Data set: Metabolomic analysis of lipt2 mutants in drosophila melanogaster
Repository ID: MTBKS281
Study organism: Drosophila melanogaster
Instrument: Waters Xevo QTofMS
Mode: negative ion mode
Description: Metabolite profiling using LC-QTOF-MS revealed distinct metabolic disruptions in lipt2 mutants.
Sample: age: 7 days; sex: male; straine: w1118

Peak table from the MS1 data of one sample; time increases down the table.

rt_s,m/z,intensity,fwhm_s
267,117.929,1.0e1,2
267,194.954,4.1e0,5
267,242.973,4.1e0,9
267,153.872,1.3e1,4
267,169.838,4.1e0,6
267,128.037,3.0e0,4
268,136.892,3.0e1,13
268,120.926,1.1e1,12
268,133.057,5.0e0,8
269,200.851,3.0e0,8
269,157.992,2.6e1,11
269,202.989,2.1e1,10
269,197.809,2.0e1,7
269,142.023,1.0e1,7
269,155.000,3.0e0,6
270,201.804,4.1e0,12
271,128.957,1.8e1,26
271,234.966,1.1e1,4
271,155.870,8.1e0,6
271,242.951,4.1e0,5
271,170.914,2.0e0,9
271,158.990,3.3e1,29
272,240.961,1.1e1,6
272,238.996,6.1e0,4
272,201.029,5.1e0,6
273,118.927,1.6e1,15
273,158.937,1.6e1,4
273,135.900,8.1e0,8
273,101.026,4.1e0,4
274,159.941,1.4e1,9
275,114.053,8.1e0,10
276,112.984,1.8e1,8
276,234.976,1.4e1,12
276,61.989,5.1e0,6
276,162.937,1.1e1,8
276,224.986,4.1e0,7
278,158.988,3.2e1,6
278,441.162,2.0e0,8
279,136.889,2.3e1,10
279,158.939,1.7e1,4
279,96.969,8.1e0,4
279,216.855,3.0e0,4
280,134.945,1.5e1,14
280,142.020,1.3e1,8
281,128.960,1.9e1,3
281,184.993,3.0e0,3
281,168.840,1.1e1,10
281,128.000,7.5e0,6
281,94.926,5.1e0,11
281,88.017,4.1e0,10
282,131.942,9.0e0,6
282,112.895,6.1e0,6
282,254.973,5.1e0,6
283,202.986,2.0e1,12
283,158.937,1.5e1,8
283,259.016,3.0e0,5
283,244.973,3.0e0,6
283,112.988,1.4e1,8
283,120.934,6.1e0,8
283,156.099,4.1e0,7
284,195.808,1.3e1,7
284,74.942,1.0e1,14
284,117.018,1.0e1,9
284,197.031,5.1e0,6
284,91.003,5.1e0,7
285,200.098,2.2e1,36
285,238.992,1.0e1,8
285,155.869,1.0e1,18
285,188.972,3.0e0,5
286,159.937,1.8e1,11
286,92.932,1.3e1,11
286,162.931,9.7e0,6
286,112.900,9.0e0,12
286,184.985,6.1e0,4
287,153.869,1.0e1,8
288,125.039,5.1e0,6
288,201.026,4.8e0,6
288,128.958,2.1e1,6
288,240.970,1.4e1,7
288,172.828,1.1e1,6
288,94.928,8.1e0,9
289,181.071,2.1e1,31
289,192.959,7.1e0,5
289,168.915,3.0e0,5
290,142.021,1.4e1,5
290,88.010,6.7e0,6
290,117.021,5.1e0,5
290,155.003,1.3e1,8
292,158.989,3.5e1,11
292,89.023,1.4e1,29
292,137.900,5.1e0,6
292,169.013,1.2e1,6
293,219.040,1.1e1,7
293,114.933,3.0e0,8
294,60.019,6.1e0,11
294,186.939,4.1e0,6
295,197.810,1.7e1,9
295,170.831,1.2e1,3
295,112.989,1.1e1,4
295,101.933,9.1e0,17
